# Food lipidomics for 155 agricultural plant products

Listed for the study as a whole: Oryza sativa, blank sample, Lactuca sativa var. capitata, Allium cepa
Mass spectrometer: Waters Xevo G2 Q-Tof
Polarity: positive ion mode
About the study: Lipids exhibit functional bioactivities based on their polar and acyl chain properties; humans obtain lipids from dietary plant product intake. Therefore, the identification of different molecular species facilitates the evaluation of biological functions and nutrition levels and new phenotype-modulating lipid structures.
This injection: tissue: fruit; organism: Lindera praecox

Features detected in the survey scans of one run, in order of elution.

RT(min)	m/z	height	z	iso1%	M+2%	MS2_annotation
3.77	552.497	1.8e4	-	-	-
3.77	775.533	7.1e3	-	-	-
3.77	717.554	4.8e3	-	-	-
3.81	780.550	2.6e5	1	48	-	PC 36:5, C44H78NO8P [M+H]+
3.81	738.504	2.5e4	1	45	-	PE 36:5, C41H72NO8P [M+H]+
3.81	764.541	1.9e4	-	-	-
3.81	760.510	2.6e3	-	-	-
3.81	806.568	2.1e3	-	-	-
3.85	932.627	9.4e4	1	56	-
3.85	427.380	2.4e3	-	-	-
3.88	768.556	1.2e4	1	51	-
3.88	728.517	7.7e3	-	-	-
3.88	730.532	7.4e3	1	42	-
3.88	573.485	7.1e3	1	51	-
3.88	1479.033	3.3e3	-	-	-
3.91	742.533	4.5e4	1	50	-	C41H77NO8P+
3.91	599.501	1.6e4	1	43	14
3.91	725.509	1.6e4	1	47	-
3.91	960.652	1.3e4	-	-	-
3.91	1450.017	4.9e3	1	95	25
3.91	617.510	2.9e3	-	-	-
3.91	1506.075	2.5e3	-	-	-
3.91	1467.047	2.2e3	1	116	-
3.95	551.501	2.0e4	-	-	-
3.95	1481.047	1.0e4	1	101	-
3.95	723.513	6.5e3	-	-	-
3.95	731.415	2.0e3	-	-	-
3.98	756.550	2.2e5	1	48	-	C42H78NO8P [M+H]+
3.98	714.505	6.0e4	1	45	-	PE 34:3, C39H72NO8P [M+H]+
3.98	794.573	4.5e4	1	48	16
3.98	712.489	8.3e3	-	-	-
3.98	1507.072	6.1e3	1	81	-
3.98	1480.049	3.0e3	-	-	-
3.98	745.546	3.0e3	-	-	-
3.98	840.622	2.5e3	1	76	-
3.98	718.531	2.3e3	-	-	-	C39H77NO8P+
4.02	782.566	6.0e5	1	48	14
4.02	741.524	5.9e4	-	-	-
4.02	704.519	1.1e4	1	36	-
4.02	577.516	1.0e4	1	30	-
4.02	766.556	6.0e3	-	-	-
4.02	1496.058	4.0e3	-	-	-
4.02	1471.066	3.3e3	-	-	-
4.02	1427.014	1.5e3	-	-	-
4.06	1483.072	1.6e4	1	89	47
4.06	1441.015	3.2e3	-	-	-
4.06	689.495	2.2e3	-	-	-
4.06	695.466	1.6e3	-	-	-
4.09	718.535	4.5e4	1	43	12	C39H77NO8P+
4.09	575.503	2.7e4	1	41	-
4.09	701.511	2.3e4	1	30	-
4.09	732.552	1.6e4	1	38	12
4.09	1402.015	8.0e3	-	-	-
4.12	744.550	1.0e4	1	43	-
4.16	770.573	3.4e4	1	48	15
4.16	1459.076	8.7e3	1	83	-
4.16	1455.036	5.5e3	1	78	-
4.16	808.583	3.2e3	-	-	-
4.16	1458.062	1.8e3	-	-	-
4.16	1429.032	1.7e3	1	62	-
4.16	1540.126	1.6e3	-	-	-
4.19	758.567	8.2e5	1	46	12	C42H80NO8P [M+H]+
4.19	716.521	2.0e5	1	46	-	PE 34:2, C39H74NO8P [M+H]+
4.19	1474.086	1.9e4	1	80	-
4.19	1432.042	1.6e4	1	73	38
4.19	816.625	4.7e3	-	-	-
4.19	1495.086	1.8e3	-	-	-
4.19	1389.981	1.6e3	-	-	-
4.23	796.591	5.6e4	1	49	15
4.23	960.661	1.3e4	1	52	-
4.23	1542.149	2.3e3	-	-	-
4.23	1412.996	2.1e3	1	38	77
4.23	335.255	1.5e3	-	-	-
4.26	784.582	1.6e5	1	53	15
4.30	742.536	2.2e4	1	45	-	PE 36:3, C41H76NO8P [M+H]+
4.30	601.516	3.4e3	-	-	-
4.30	671.463	2.6e3	-	-	-
4.30	699.493	2.2e3	-	-	-
4.30	1456.026	2.0e3	-	-	-
4.30	1461.069	1.7e3	-	-	-
4.30	551.503	1.5e3	-	-	-
4.34	630.507	4.6e4	-	-	-	DG 36:6, C39H64O5 [M+NH4]+
4.34	690.503	3.7e4	1	39	11	C37H73NO8P+
4.34	748.580	2.1e4	-	-	-
4.34	673.475	9.7e3	1	33	-
4.34	697.477	9.3e3	1	42	-
4.34	688.489	7.4e3	1	47	-
4.34	746.565	6.1e3	-	-	-
4.34	577.515	5.9e3	1	35	-
4.34	720.549	5.2e3	-	-	-
4.34	713.492	3.5e3	-	-	-
4.34	771.558	3.1e3	-	-	-
4.34	695.456	3.0e3	-	-	-
4.34	750.591	1.7e3	-	-	-
4.37	429.371	6.4e3	-	-	-
4.37	810.599	6.3e3	1	59	19
4.37	962.669	2.7e3	-	-	-
4.37	732.545	2.1e3	-	-	-
4.37	768.551	2.1e3	-	-	-
4.41	772.581	2.4e4	1	39	-	C43H83NO8P+
4.41	734.565	1.5e4	1	41	-
4.41	536.162	1.4e4	-	-	-
4.41	810.594	7.4e3	1	50	16
4.41	730.536	3.1e3	1	43	-
4.44	606.501	3.4e3	-	-	-
4.44	695.470	1.6e3	-	-	-
4.47	907.517	4.3e4	1	69	41
4.47	885.548	8.0e3	1	61	-
4.47	798.601	7.0e3	1	45	-
4.47	572.538	6.2e3	-	-	-
4.47	751.599	4.4e3	-	-	-
4.51	760.579	6.7e4	1	47	14	PC 34:1, C42H82NO8P [M+H]+
4.57	632.521	1.3e5	1	45	11	DG 36:5, C39H66O5 [M+NH4]+
4.57	673.550	3.1e3	-	-	-
4.60	615.495	1.6e4	1	45	-
4.60	802.633	1.0e4	-	-	-
4.60	744.552	4.9e3	-	-	-
4.64	597.484	1.0e4	-	-	-
4.67	786.597	2.7e4	1	51	13	PC 36:2, C44H84NO8P [M+H]+
4.67	770.568	2.3e3	1	38	-
4.67	620.524	1.8e3	-	-	-
4.69	537.533	9.8e3	-	-	-
4.69	812.612	7.8e3	1	49	16
4.69	764.609	3.3e3	1	60	40
4.71	842.588	4.0e3	1	57	-
4.71	774.597	1.9e3	1	51	-
4.74	776.611	7.4e3	1	43	-
4.74	907.522	2.7e3	-	-	-
4.76	798.585	6.4e3	-	-	-
4.76	553.353	2.4e3	-	-	-
4.76	800.606	1.8e3	-	-	-
4.77	650.568	4.1e3	1	30	9
4.77	436.414	3.6e3	-	-	-
4.77	335.258	3.5e3	-	-	-
4.77	613.480	3.3e3	-	-	-
4.80	608.523	1.1e5	1	44	9
4.80	591.496	1.8e4	1	36	7
4.80	313.272	5.1e3	-	-	-
4.80	838.636	2.1e3	-	-	-
4.83	816.653	6.8e4	1	50	14	C46H89NO10 [M+H]+
4.83	337.273	8.0e3	-	-	-
4.83	655.601	4.1e3	-	-	-
4.86	634.538	1.9e5	1	46	11
4.86	617.513	2.5e4	1	39	-
4.86	573.486	1.2e4	1	34	-
4.86	676.580	6.4e3	1	37	-
4.86	675.566	4.7e3	-	-	-
4.86	639.496	4.2e3	1	37	10
4.86	648.555	3.3e3	-	-	-
4.89	778.629	1.4e4	1	45	-
4.92	610.183	5.1e4	1	61	49
4.92	599.501	2.1e4	1	42	10
4.92	600.571	2.5e3	1	43	-
4.98	798.642	1.8e4	1	52	18
4.98	844.604	7.1e3	1	59	-
4.98	780.635	5.2e3	1	51	-
4.98	584.522	1.8e3	-	-	-
4.98	788.611	2.9e3	-	-	-
5.00	622.541	2.6e3	1	42	-
5.00	784.579	2.3e3	1	39	-
5.00	673.474	2.1e3	-	-	-
5.04	830.669	1.6e4	1	55	13
5.04	668.615	2.8e3	1	39	-
5.04	759.561	2.8e3	-	-	-
5.07	610.537	2.3e5	1	41	10	DG 34:2, C37H68O5 [M+NH4]+
5.07	663.452	5.3e4	1	49	-	Tris(2,4-di-tert-butylphenyl)phosphate, C42H63O4P [M+H]+
5.07	313.272	2.8e4	1	19	-
5.07	337.272	1.6e4	1	23	-
5.07	680.479	1.3e4	1	48	-
5.07	593.513	1.2e4	1	12	-
5.07	721.503	7.5e3	-	-	-
5.07	615.495	7.4e3	1	39	-
5.07	651.564	4.2e3	-	-	-
5.07	624.553	4.2e3	1	31	-
5.07	263.235	3.5e3	-	-	-
5.07	631.467	2.7e3	-	-	-
5.10	652.581	7.4e3	-	-	-
5.14	575.501	5.4e4	1	43	11
5.14	619.530	3.4e3	-	-	-
5.14	792.649	2.2e3	-	-	-
5.16	636.554	4.3e4	1	42	15	DG 36:3, C39H70O5 [M+NH4]+
5.16	641.512	1.6e3	-	-	-
5.19	885.550	1.0e5	1	61	24
5.19	654.601	1.9e4	1	43	-
5.19	858.618	6.0e3	1	43	-
5.19	870.621	5.3e3	-	-	-
5.23	601.518	8.7e3	1	33	15
5.24	893.540	8.3e3	1	74	-
5.24	852.633	3.6e3	1	55	-
5.24	1000.732	3.3e3	1	60	-
5.24	759.570	2.0e3	-	-	-
5.26	799.605	1.7e3	-	-	-
5.28	844.683	4.6e4	1	53	16	C48H93NO10 [M+H]+
5.28	682.634	5.2e3	1	45	14
5.28	798.599	2.1e3	-	-	-
5.29	662.574	1.8e3	-	-	-
5.30	624.556	4.5e3	1	27	-
5.32	586.538	5.6e3	1	46	-
5.33	806.661	2.5e3	1	73	-
5.33	715.520	2.0e3	-	-	-
5.36	658.626	1.6e3	1	29	-
5.38	684.201	1.1e5	1	71	53
5.38	656.617	1.5e4	-	-	-
5.38	551.502	5.6e3	-	-	-
5.41	612.556	1.5e4	1	35	11	C37H74NO5+
5.43	668.616	5.4e3	1	47	-
5.46	826.675	1.8e4	1	49	17
5.46	872.636	1.0e4	-	-	-	PS 42:2, C48H90NO10P [M+H]+
5.46	808.664	4.2e3	1	44	19
5.47	577.516	5.5e3	-	-	-
5.47	976.735	3.9e3	1	53	20
5.48	886.562	1.7e3	-	-	-
5.49	974.724	2.1e3	-	-	-
5.49	841.659	1.8e3	-	-	-
5.49	840.666	4.8e3	-	-	-
5.49	974.733	2.8e3	1	55	-
5.49	652.550	2.5e3	-	-	-
5.50	1002.751	9.7e3	1	59	22
5.50	1019.778	4.5e3	1	61	24
5.50	873.641	4.3e3	-	-	-
5.50	859.704	4.6e3	1	38	-
5.51	886.550	1.9e3	-	-	-
5.51	812.619	1.8e3	1	40	-
5.51	758.569	3.1e3	1	47	-
5.52	858.702	9.4e3	-	-	-
5.52	716.525	1.8e3	-	-	-
5.54	800.615	1.4e4	1	53	20	PE 40:2, C45H86NO8P [M+H]+
5.54	638.569	8.0e3	1	51	-
5.54	575.501	1.8e3	-	-	-
5.55	1024.757	1.7e3	1	48	-
5.60	664.585	3.3e3	1	40	-
5.61	640.622	1.2e4	1	46	13	C40H82NO4+
5.64	670.633	5.6e3	1	52	11
5.66	691.511	2.9e3	1	42	-
5.66	859.644	1.9e3	-	-	-
5.66	397.383	1.6e3	-	-	-
5.67	854.683	5.1e4	1	59	17	C53H92NO7+
5.67	880.664	3.0e3	1	62	32
5.67	575.508	2.6e3	-	-	-
5.69	682.631	2.2e4	1	42	11	C42H83NO5 [M+H]+
5.69	915.560	5.4e3	1	63	22
5.69	840.688	4.9e3	1	54	-
5.69	1002.756	4.0e3	1	56	-
5.69	995.775	2.8e3	1	89	-
5.71	978.748	1.1e4	1	58	-	C57H105NO9P+
5.73	688.475	1.5e3	-	-	-
5.74	816.652	2.8e3	-	-	-
5.74	872.625	1.7e3	-	-	-
5.75	826.627	3.4e3	1	50	23
5.75	817.666	1.5e3	1	18	-
5.75	872.713	1.2e4	1	58	20
5.75	758.560	2.2e3	-	-	-
5.75	1004.760	1.9e3	1	87	35
5.76	1000.740	1.8e3	1	60	-
5.78	758.574	2.0e3	-	-	-
5.79	814.627	8.0e3	1	43	24
5.79	1046.768	1.7e3	1	91	20
5.80	842.679	2.0e4	1	49	18	C52H92NO7+
5.80	887.562	5.6e3	1	58	16
5.81	1026.774	2.3e3	1	45	-
5.83	1094.807	4.2e3	1	42	-
5.84	1052.771	7.2e4	1	64	27
5.84	1057.724	3.7e3	1	55	-
5.84	1093.802	2.4e3	-	-	-
5.86	684.646	1.5e4	1	48	13	C42H86NO5+
5.86	830.675	5.7e3	1	50	-
5.86	654.636	4.3e3	-	-	-
5.89	758.217	1.2e5	1	75	62
5.89	799.245	2.9e3	1	78	-
5.91	1002.761	5.9e3	1	75	-
5.91	763.212	5.8e3	-	-	-
5.91	758.562	1.8e3	-	-	-
5.94	666.634	6.1e3	-	-	-
5.94	696.647	5.9e3	1	47	-
5.94	854.705	4.8e3	1	40	-
5.94	667.629	2.7e3	-	-	-
5.96	856.697	1.3e5	1	60	20	*OCC1OC(OC2CCC3(C)C(=CCC4C3CCC3(C)C(C(C)CCC(CC)C(C)C)CCC43)C2)C(O)C(O)C1O with * = one 18:2 acyl chain, C53H90O7 [M+NH4]+
5.96	397.382	5.8e3	-	-	-
5.96	861.649	2.5e3	-	-	-
5.96	798.637	2.2e3	1	40	-
5.96	980.763	1.9e3	1	59	-
5.98	879.701	2.6e3	1	83	-
6.00	1028.789	1.9e3	1	45	-
6.00	913.712	1.7e3	1	49	-
6.00	886.729	1.6e3	-	-	-
6.01	1003.771	2.5e3	-	-	-
6.01	1028.763	1.9e3	-	-	-
6.03	818.682	1.7e4	1	49	17	C50H92NO7+
6.03	830.665	5.6e3	-	-	-
6.03	383.366	2.3e3	1	35	-
6.05	828.643	2.1e4	1	50	-	PE 42:2, C47H90NO8P [M+H]+
6.07	691.506	3.5e3	1	38	-
6.07	716.517	2.1e3	-	-	-
6.07	712.493	2.0e3	1	46	-
6.09	844.698	5.4e3	1	60	26
6.09	715.506	2.8e3	-	-	-
6.12	871.568	5.9e5	1	59	20
6.12	1054.788	2.6e4	1	63	24
6.12	668.653	1.5e4	1	49	-
6.12	698.661	4.9e3	1	47	-
6.12	872.469	3.6e3	-	-	-
6.18	832.698	1.2e5	1	57	18	Sitoindoside I, C51H90O7 [M+NH4]+
6.18	397.381	1.8e4	1	24	-	C29H49+
6.18	401.289	6.7e3	1	31	-
6.18	837.654	1.9e3	1	59	-
6.23	1057.805	2.5e3	-	-	-
6.27	858.717	3.9e4	1	56	20	C53H96NO7+
6.27	688.494	2.0e3	1	47	-
6.27	697.481	1.6e3	-	-	-
6.28	842.664	3.9e3	1	56	-
6.34	1030.791	3.7e4	1	71	25
6.34	1035.743	3.0e3	1	64	-
6.37	682.670	3.1e3	1	52	-
6.37	712.685	3.0e3	1	41	-
6.39	1056.809	1.4e4	1	71	28
6.39	874.262	4.4e3	-	-	-
6.39	908.728	2.2e3	-	-	-
6.41	832.239	1.0e5	1	84	72
6.41	873.265	7.1e3	1	85	85
6.50	553.436	1.5e3	-	-	-
6.50	1462.971	3.2e3	1	82	-
6.52	873.560	1.9e3	-	-	-
6.55	575.502	1.8e3	-	-	-
6.56	694.633	6.5e3	1	58	15
6.60	1033.811	2.5e3	1	38	-
6.62	1032.807	3.7e3	-	-	-
6.62	696.684	3.1e3	1	54	-
6.62	873.576	1.9e3	-	-	-
6.62	715.508	1.8e3	-	-	-
6.63	860.730	2.4e3	-	-	-
6.65	691.508	1.9e3	-	-	-
6.67	1058.822	4.3e3	1	72	23
6.67	643.565	1.7e3	-	-	-
6.68	910.748	2.7e3	1	62	-
6.71	873.592	1.6e3	-	-	-
6.73	1465.994	4.7e3	1	51	19
6.74	720.648	2.8e3	1	50	-
6.75	1464.988	6.1e3	-	-	-
6.76	715.512	1.7e3	-	-	-
6.79	708.645	3.5e3	1	52	-
6.79	691.507	1.7e3	-	-	-
6.82	1008.804	1.7e3	1	57	-
6.86	949.284	7.8e3	1	55	30
6.87	906.256	9.2e4	1	85	79
6.87	948.284	7.8e3	-	-	-
6.87	947.284	7.5e3	-	-	-
6.87	1034.819	4.7e3	1	41	15
6.87	1035.820	2.5e3	1	28	-
6.95	1060.841	1.8e3	1	76	38
6.95	585.522	7.9e3	-	-	-
6.96	1467.002	3.9e3	-	-	-
6.97	586.527	3.0e3	-	-	-
6.97	1468.007	3.4e3	1	54	-
7.03	723.666	3.7e3	1	21	7
7.04	722.663	6.8e3	-	-	-
7.05	855.519	2.1e3	-	-	-
7.06	766.650	3.9e3	1	63	-
7.08	864.710	4.0e3	1	58	20
7.08	857.522	1.6e3	-	-	-
7.09	865.718	2.1e3	1	40	-
7.11	1010.835	1.5e3	-	-	-
7.13	691.516	1.9e3	1	27	-
7.17	918.756	3.1e3	1	69	-
7.18	890.725	8.3e4	1	63	22
7.18	932.766	1.0e4	1	50	14
7.18	931.752	8.8e3	-	-	-
7.18	895.678	2.4e3	1	58	-
7.18	904.745	2.1e3	-	-	-
7.20	960.770	1.9e3	1	70	-
7.23	852.711	4.1e3	1	54	-
7.26	878.726	5.3e3	1	49	20
7.29	980.283	8.4e4	1	95	86
7.29	1021.309	9.2e3	1	96	80
7.29	840.705	1.8e3	-	-	-
7.31	221.189	2.2e3	-	-	-
7.35	866.723	1.4e4	1	58	20	TG 52:7, C55H92O6 [M+NH4]+
7.35	908.765	2.0e3	1	51	-
7.40	616.564	2.9e3	1	42	-
7.41	613.552	1.6e3	-	-	-
7.44	892.737	3.7e5	1	62	22	TG 54:8, C57H94O6 [M+NH4]+
7.44	933.765	2.2e4	-	-	-
7.44	920.770	6.7e3	1	53	-
7.44	897.693	4.7e3	1	56	-
7.44	907.754	2.9e3	-	-	-
7.44	906.758	2.8e3	-	-	-
7.44	1022.840	2.1e3	1	90	-
7.46	934.776	2.6e4	1	42	14
7.46	1008.824	4.1e3	-	-	-
7.46	962.783	3.7e3	1	77	36
7.46	913.671	2.1e3	1	50	-
7.48	898.711	2.0e3	-	-	-
7.48	948.770	1.8e3	1	59	26
7.50	854.721	1.3e4	1	62	19	TG 51:6, C54H92O6 [M+NH4]+
7.54	880.737	1.1e4	1	61	22	C56H98NO6+
7.55	922.782	1.6e3	1	54	-
7.56	842.722	5.9e3	1	57	-
7.57	536.437	7.9e3	-	-	-
7.58	537.439	4.0e3	-	-	-
7.60	630.581	5.3e3	1	38	10
7.60	911.790	2.7e3	1	32	10
